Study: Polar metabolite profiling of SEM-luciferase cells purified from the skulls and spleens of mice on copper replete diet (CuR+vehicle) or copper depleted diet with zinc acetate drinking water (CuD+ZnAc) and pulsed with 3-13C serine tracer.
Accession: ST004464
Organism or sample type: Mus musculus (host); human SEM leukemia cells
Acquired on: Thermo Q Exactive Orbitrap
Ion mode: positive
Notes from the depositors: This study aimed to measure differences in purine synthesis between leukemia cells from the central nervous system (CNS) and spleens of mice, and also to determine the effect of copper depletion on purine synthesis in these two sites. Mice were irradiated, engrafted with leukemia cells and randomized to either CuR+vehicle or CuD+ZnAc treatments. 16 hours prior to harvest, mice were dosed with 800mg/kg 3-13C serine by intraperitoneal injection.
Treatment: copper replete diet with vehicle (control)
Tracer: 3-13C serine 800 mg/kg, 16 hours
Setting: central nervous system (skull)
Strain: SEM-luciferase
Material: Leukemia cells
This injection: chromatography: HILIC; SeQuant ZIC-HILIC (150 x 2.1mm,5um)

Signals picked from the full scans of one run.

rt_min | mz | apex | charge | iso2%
8.86 | 410.051 | 5.9e5 | - | -
8.86 | 115.050 | 3.1e5 | - | -
8.86 | 723.479 | 2.2e5 | - | -
8.86 | 164.091 | 2.2e5 | - | -
8.86 | 158.080 | 2.1e5 | - | -
8.86 | 222.109 | 2.0e5 | - | -
8.88 | 138.054 | 4.4e5 | - | -
8.88 | 263.079 | 3.3e5 | - | -
8.88 | 157.060 | 3.3e5 | - | -
8.88 | 403.008 | 2.7e5 | - | -
8.88 | 350.055 | 2.0e5 | - | -
8.90 | 710.083 | 8.4e5 | - | -
8.90 | 720.092 | 7.5e5 | - | -
8.90 | 200.102 | 7.3e5 | - | -
8.90 | 104.102 | 6.9e5 | - | -
8.90 | 141.065 | 6.2e5 | - | -
8.90 | 234.151 | 5.5e5 | - | -
8.90 | 133.097 | 3.7e5 | - | -
8.90 | 160.082 | 2.3e5 | - | -
8.90 | 271.096 | 2.2e5 | - | -
8.90 | 256.169 | 1.4e5 | - | -
8.92 | 74.023 | 7.3e5 | - | -
8.92 | 70.065 | 7.2e5 | - | -
8.92 | 438.353 | 4.4e5 | - | -
8.92 | 114.074 | 3.6e5 | - | -
8.92 | 351.182 | 3.6e5 | - | -
8.92 | 420.034 | 2.2e5 | - | -
8.92 | 177.109 | 1.8e5 | - | -
8.92 | 388.234 | 1.5e5 | - | -
8.93 | 114.054 | 9.3e5 | - | -
8.93 | 274.061 | 9.1e5 | - | -
8.93 | 160.073 | 6.1e5 | - | -
8.93 | 159.081 | 4.3e5 | - | -
8.93 | 174.039 | 1.7e5 | - | -
8.93 | 76.458 | 1.7e5 | - | -
8.95 | 680.132 | 7.9e5 | 1 | -
8.95 | 530.020 | 7.7e5 | - | -
8.95 | 176.110 | 6.1e5 | - | -
8.95 | 176.094 | 5.5e5 | - | -
8.95 | 837.119 | 4.7e5 | - | -
8.95 | 680.447 | 4.3e5 | - | -
8.95 | 158.092 | 3.7e5 | - | -
8.95 | 345.089 | 3.4e5 | - | -
8.95 | 302.008 | 3.3e5 | - | -
8.95 | 142.049 | 3.0e5 | - | -
8.95 | 400.284 | 3.0e5 | - | -
8.95 | 214.057 | 3.0e5 | - | -
8.95 | 178.008 | 3.0e5 | - | -
8.95 | 130.097 | 3.0e5 | - | -
8.95 | 211.167 | 2.7e5 | - | -
8.95 | 242.170 | 2.3e5 | - | -
8.95 | 468.360 | 2.2e5 | - | -
8.95 | 176.039 | 2.0e5 | - | -
8.95 | 76.457 | 1.7e5 | - | -
8.97 | 477.052 | 7.5e5 | - | -
8.97 | 454.093 | 7.3e5 | - | -
8.97 | 691.105 | 6.1e5 | - | -
8.97 | 401.117 | 4.6e5 | - | -
8.97 | 354.320 | 3.9e5 | - | -
8.97 | 470.977 | 3.7e5 | - | -
8.97 | 563.089 | 3.7e5 | - | -
8.97 | 343.998 | 2.6e5 | - | -
8.97 | 850.042 | 2.6e5 | - | -
8.97 | 176.112 | 2.5e5 | - | -
8.97 | 533.354 | 2.4e5 | - | -
8.97 | 157.169 | 2.4e5 | - | -
8.97 | 487.051 | 2.2e5 | - | -
8.97 | 493.032 | 2.2e5 | - | -
8.97 | 126.054 | 2.1e5 | - | -
8.97 | 577.379 | 2.0e5 | - | -
8.97 | 708.480 | 1.7e5 | - | -
8.99 | 437.067 | 8.5e5 | 1 | -
8.99 | 542.991 | 8.4e5 | 1 | -
8.99 | 459.047 | 4.6e5 | - | -
8.99 | 548.999 | 4.3e5 | - | -
8.99 | 176.096 | 4.2e5 | - | -
8.99 | 184.005 | 3.7e5 | - | -
8.99 | 196.060 | 3.3e5 | - | -
8.99 | 461.332 | 2.6e5 | - | -
8.99 | 126.266 | 2.6e5 | - | -
8.99 | 136.039 | 2.4e5 | - | -
8.99 | 806.093 | 2.2e5 | - | -
8.99 | 426.346 | 1.7e5 | - | -
8.99 | 194.084 | 1.6e5 | - | -
8.99 | 340.972 | 1.4e5 | - | -
9.01 | 104.103 | 5.3e5 | - | -
9.01 | 482.376 | 3.8e5 | - | -
9.01 | 540.040 | 3.6e5 | - | -
9.01 | 184.086 | 3.2e5 | - | -
9.01 | 324.031 | 2.7e5 | - | -
9.01 | 284.043 | 2.4e5 | - | -
9.01 | 146.080 | 2.2e5 | - | -
9.01 | 463.062 | 2.1e5 | - | -
9.01 | 157.133 | 1.8e5 | - | -
9.01 | 167.081 | 1.6e5 | - | -
9.03 | 445.357 | 5.7e5 | - | -
9.03 | 472.101 | 2.8e5 | - | -
9.03 | 478.054 | 1.6e5 | - | -
9.05 | 376.008 | 5.1e5 | - | -
9.05 | 538.044 | 5.1e5 | - | -
